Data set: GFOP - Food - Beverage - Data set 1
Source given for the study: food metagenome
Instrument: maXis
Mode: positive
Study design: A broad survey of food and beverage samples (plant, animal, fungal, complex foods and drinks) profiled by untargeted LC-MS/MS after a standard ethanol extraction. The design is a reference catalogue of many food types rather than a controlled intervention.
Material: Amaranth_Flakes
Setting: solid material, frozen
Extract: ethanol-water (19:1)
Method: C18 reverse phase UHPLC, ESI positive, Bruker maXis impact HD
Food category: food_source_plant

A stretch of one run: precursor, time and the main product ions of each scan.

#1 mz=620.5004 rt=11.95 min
<pre>
(618.4813, 999)
(157.0255, 819)
(540.0062, 538)
(620.4982, 427)
(574.5201, 312)
(137.0582, 293)
(558.0171, 223)
(154.0853, 203)
(575.5188, 183)
(477.9911, 142)
(455.9880, 86)
(617.5784, 86)
</pre>

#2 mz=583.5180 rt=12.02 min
<pre>
(148.0756, 999)
(490.4594, 551)
(160.0768, 306)
(177.1030, 296)
(159.0906, 284)
(448.4500, 279)
(491.4659, 243)
(130.0642, 185)
(419.4225, 169)
(136.0745, 166)
(282.2814, 166)
(420.4267, 147)
(149.0772, 145)
(449.4552, 127)
(581.5000, 115)
(581.2819, 93)
(111.1158, 81)
(583.5234, 80)
</pre>

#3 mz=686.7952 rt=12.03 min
<pre>
(686.7990, 999)
(615.4974, 634)
(616.4965, 327)
(617.5040, 77)
(496.3260, 45)
</pre>

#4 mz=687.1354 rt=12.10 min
<pre>
(687.1343, 999)
(685.4386, 136)
(616.4913, 54)
(615.4919, 52)
(380.2464, 32)
</pre>

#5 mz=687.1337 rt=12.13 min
<pre>
(687.1337, 999)
(685.4360, 207)
(616.4955, 200)
(615.4964, 108)
(617.5022, 62)
(313.1989, 36)
</pre>

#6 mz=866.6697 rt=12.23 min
<pre>
(866.6674, 999)
</pre>

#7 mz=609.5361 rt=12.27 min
<pre>
(177.1028, 999)
(160.0756, 789)
(606.5026, 712)
(159.0919, 330)
(609.5346, 329)
(607.5067, 217)
(178.1018, 87)
(161.0774, 49)
(159.0682, 36)
(591.5176, 36)
(132.0829, 34)
(592.5315, 34)
(158.0636, 33)
</pre>

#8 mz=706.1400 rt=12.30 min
<pre>
(706.1429, 999)
(409.2682, 52)
(607.3917, 33)
</pre>

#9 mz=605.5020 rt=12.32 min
<pre>
(605.5023, 999)
(603.4100, 17)
(603.3760, 12)
(160.0754, 12)
</pre>

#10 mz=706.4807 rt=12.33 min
<pre>
(706.4797, 999)
(706.1463, 951)
(706.8171, 699)
(705.8022, 167)
(705.4633, 166)
(706.5973, 34)
</pre>

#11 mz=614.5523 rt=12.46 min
<pre>
(137.0585, 999)
(154.0865, 710)
(614.5471, 368)
(611.5200, 266)
(138.0623, 179)
(611.3861, 146)
(612.3824, 100)
(152.0676, 84)
(160.0766, 84)
(611.8843, 80)
(612.5168, 78)
(155.0896, 62)
(159.0903, 62)
(151.0849, 61)
(119.0478, 54)
</pre>

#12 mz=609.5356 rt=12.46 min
<pre>
(160.0757, 999)
(177.1022, 996)
(159.0897, 976)
(609.5317, 613)
(157.0260, 579)
(591.5219, 331)
(137.0603, 262)
(161.0785, 190)
(154.0841, 187)
(178.1059, 157)
(433.4435, 109)
(175.0396, 92)
(592.5190, 92)
(132.0451, 91)
(282.3174, 77)
(434.4496, 77)
</pre>

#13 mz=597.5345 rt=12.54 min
<pre>
(148.0750, 999)
(504.4777, 558)
(191.0818, 489)
(462.4643, 336)
(136.0732, 296)
(505.4768, 265)
(433.4379, 260)
(597.5381, 204)
(130.0632, 174)
(595.3800, 124)
(487.4531, 123)
(191.1155, 111)
(149.0794, 109)
(160.0791, 106)
(527.4456, 102)
(174.0920, 99)
(174.0557, 90)
(159.0892, 84)
</pre>

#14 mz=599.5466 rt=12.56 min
<pre>
(599.5476, 999)
(148.0749, 102)
(504.4767, 40)
(191.0824, 38)
(462.4668, 27)
(177.1024, 25)
(433.4362, 20)
(597.5236, 18)
(136.0756, 18)
(130.0636, 17)
(505.4800, 13)
(149.0788, 13)
(192.0825, 12)
(160.0792, 8)
(463.4649, 8)
(106.0669, 8)
(162.0529, 7)
(165.1002, 7)
</pre>

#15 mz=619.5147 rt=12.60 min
<pre>
(619.5172, 999)
(577.5624, 42)
(539.9983, 36)
(477.9885, 35)
(177.1039, 34)
(191.0806, 23)
(160.0759, 19)
(131.1136, 19)
(616.5189, 17)
(159.0921, 17)
(578.5726, 12)
(475.9809, 12)
(393.9795, 11)
</pre>

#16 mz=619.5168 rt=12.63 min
<pre>
(619.5161, 999)
(540.0045, 30)
(191.0817, 29)
(577.5720, 22)
(477.9887, 21)
(578.5670, 17)
(196.0635, 14)
(558.0207, 13)
(616.5276, 10)
(131.1191, 10)
(159.0953, 10)
(617.4756, 10)
</pre>

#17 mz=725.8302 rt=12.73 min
<pre>
(725.8302, 999)
(685.4390, 50)
(603.5402, 48)
(625.5125, 47)
</pre>

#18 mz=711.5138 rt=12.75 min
<pre>
(643.5255, 999)
(644.5311, 424)
(645.5352, 110)
(709.4797, 35)
</pre>

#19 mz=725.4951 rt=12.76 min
<pre>
(725.4948, 999)
(625.5178, 65)
(685.4269, 55)
(686.4273, 53)
(723.4991, 53)
</pre>

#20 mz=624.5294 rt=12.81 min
<pre>
(622.0278, 999)
(624.5304, 516)
(157.0257, 222)
(540.0012, 125)
(622.5122, 90)
(177.1032, 48)
(477.9965, 40)
(558.0092, 37)
</pre>

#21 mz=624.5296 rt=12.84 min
<pre>
(622.0276, 999)
(624.5312, 281)
(623.0254, 149)
(160.0751, 128)
(157.0260, 121)
(159.0909, 117)
(622.5215, 104)
(540.0073, 98)
(177.0998, 83)
(605.5439, 73)
(477.9897, 66)
(558.0159, 63)
</pre>
